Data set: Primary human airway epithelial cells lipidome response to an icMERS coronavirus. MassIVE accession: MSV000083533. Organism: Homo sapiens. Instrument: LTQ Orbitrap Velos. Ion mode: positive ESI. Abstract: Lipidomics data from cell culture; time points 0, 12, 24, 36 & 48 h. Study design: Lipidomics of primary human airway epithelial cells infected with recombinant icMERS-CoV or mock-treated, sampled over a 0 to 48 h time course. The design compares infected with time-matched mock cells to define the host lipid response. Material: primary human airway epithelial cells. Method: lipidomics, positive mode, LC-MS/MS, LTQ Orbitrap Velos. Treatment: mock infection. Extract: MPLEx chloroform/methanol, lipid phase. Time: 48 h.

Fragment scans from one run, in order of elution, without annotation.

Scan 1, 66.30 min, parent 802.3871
(184.013 100)
(386.437 39)
(534.504 14)
(661.833 13)
(741.786 11)
(742.969 12)
(759.767 18)
(767.071 10)
(783.883 81)
(784.819 80)

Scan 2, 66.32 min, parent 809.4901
(496.584 5)
(626.680 15)
(749.543 16)
(750.658 100)
(751.745 6)
(753.774 14)
(766.592 21)
(790.957 16)
(791.795 43)
(792.619 10)

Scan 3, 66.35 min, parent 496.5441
(240.290 50)
(241.284 6)
(268.286 100)
(282.346 6)
(296.333 60)
(297.348 11)
(354.408 13)
(440.277 8)

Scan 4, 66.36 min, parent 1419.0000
(575.622 44)
(605.840 37)
(803.714 56)
(817.592 35)
(826.622 35)
(844.717 45)
(854.544 80)
(871.597 100)
(953.616 51)
(961.041 38)

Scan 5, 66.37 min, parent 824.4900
(184.054 56)
(551.571 25)
(683.741 23)
(764.704 36)
(765.718 93)
(766.668 36)
(778.630 14)
(781.471 14)
(806.122 75)
(806.897 100)

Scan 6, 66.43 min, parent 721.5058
(125.000 4)
(184.073 100)
(185.077 5)

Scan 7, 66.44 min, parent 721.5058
(183.997 41)
(397.361 27)
(661.760 12)
(662.764 14)
(663.711 23)
(685.736 14)
(688.842 16)
(702.742 88)
(703.728 100)
(704.644 35)

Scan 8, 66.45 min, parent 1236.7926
(577.633 12)
(606.722 10)
(629.437 11)
(633.310 17)
(660.572 19)
(661.509 12)
(1164.276 11)
(1178.146 37)
(1220.130 100)
(1221.009 11)

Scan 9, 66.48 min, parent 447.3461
(85.097 22)
(99.101 18)
(141.129 77)
(149.101 6)
(289.139 100)
(307.213 34)
(431.254 5)

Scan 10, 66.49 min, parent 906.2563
(149.045 51)
(221.084 54)
(225.042 46)
(239.094 39)
(281.050 29)
(285.009 33)
(299.061 57)
(341.017 40)
(355.069 100)
(359.028 93)

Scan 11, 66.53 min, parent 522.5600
(266.278 6)
(268.257 16)
(270.327 5)
(272.291 14)
(294.306 12)
(296.316 11)
(298.362 7)
(478.670 8)
(504.565 100)
(505.560 15)

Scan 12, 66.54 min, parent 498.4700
(240.269 1)
(241.272 1)
(268.300 2)
(269.303 2)
(296.331 1)
(297.334 1)
(479.538 2)
(480.543 1)
(498.467 100)

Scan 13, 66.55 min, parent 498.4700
(241.251 14)
(268.327 16)
(269.295 20)
(339.377 12)
(340.408 14)
(479.652 100)
(480.585 33)

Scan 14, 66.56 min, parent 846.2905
(149.045 62)
(167.055 20)
(184.073 29)
(221.084 100)
(225.042 86)
(239.094 64)
(281.050 29)
(295.103 29)
(299.061 47)
(355.070 12)

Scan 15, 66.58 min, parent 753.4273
(339.957 18)
(361.384 36)
(379.385 100)
(391.261 10)
(622.718 8)
(696.730 18)
(697.652 26)
(734.743 19)
(735.702 38)
(736.563 45)

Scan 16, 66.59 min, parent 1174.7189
(548.382 27)
(561.611 24)
(575.328 38)
(588.402 31)
(652.085 22)
(772.740 21)
(804.550 26)
(810.873 23)
(1100.948 28)
(1157.008 100)

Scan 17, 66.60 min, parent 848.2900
(149.045 69)
(221.084 100)
(222.084 23)
(223.080 25)
(225.043 92)
(239.095 69)
(281.050 23)
(295.102 29)
(299.061 47)
(300.061 22)

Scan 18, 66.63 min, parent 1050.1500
(524.577 50)
(525.580 100)
(526.583 50)

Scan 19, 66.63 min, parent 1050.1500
(524.725 55)
(525.655 100)
(526.615 51)

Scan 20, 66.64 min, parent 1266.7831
(611.511 24)
(654.433 32)
(655.529 31)
(704.414 23)
(1048.648 22)
(1178.446 31)
(1182.851 23)
(1209.770 44)
(1233.340 22)
(1249.754 100)

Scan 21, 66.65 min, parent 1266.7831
(378.084 17)
(651.378 22)
(940.958 28)
(1106.159 18)
(1181.959 26)
(1207.332 28)
(1208.222 25)
(1223.243 17)
(1230.970 25)
(1249.027 100)

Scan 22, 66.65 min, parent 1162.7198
(325.339 61)
(533.473 60)
(614.700 43)
(859.780 70)
(989.807 52)
(1067.878 100)
(1105.043 43)
(1118.944 70)
(1144.180 52)
(1145.133 92)

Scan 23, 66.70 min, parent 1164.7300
(325.222 62)
(429.385 42)
(457.378 59)
(561.448 37)
(562.494 56)
(913.837 75)
(991.933 56)
(1105.299 50)
(1146.617 100)
(1147.319 72)

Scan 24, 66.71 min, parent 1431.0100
(546.518 45)
(696.731 42)
(792.977 38)
(827.908 53)
(976.969 42)
(1147.735 42)
(1345.887 69)
(1366.439 42)
(1371.105 100)
(1387.228 58)

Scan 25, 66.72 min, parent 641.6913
(118.123 10)
(268.300 7)
(269.303 5)
(296.331 6)
(297.334 6)
(507.569 5)
(511.564 5)
(524.577 18)
(525.580 100)

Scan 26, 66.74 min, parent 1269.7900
(746.828 33)
(923.755 27)
(931.795 61)
(1086.840 34)
(1108.089 35)
(1108.967 63)
(1210.274 35)
(1234.310 30)
(1251.439 41)
(1252.170 100)

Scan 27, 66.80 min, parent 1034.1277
(254.284 8)
(268.299 12)
(296.331 16)
(492.550 5)
(506.565 5)
(510.560 100)
(524.576 99)

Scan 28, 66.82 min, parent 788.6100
(184.077 100)
(185.078 5)
(603.659 23)
(647.716 4)
(769.925 8)
(770.892 17)

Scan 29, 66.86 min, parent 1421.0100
(532.538 31)
(666.753 38)
(817.566 40)
(846.579 48)
(847.623 54)
(874.710 45)
(1360.113 72)
(1361.382 55)
(1402.719 35)
(1403.367 100)

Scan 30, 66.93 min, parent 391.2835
(113.087 33)
(148.986 98)
(167.020 19)
(261.207 15)
(279.134 100)
(373.423 7)
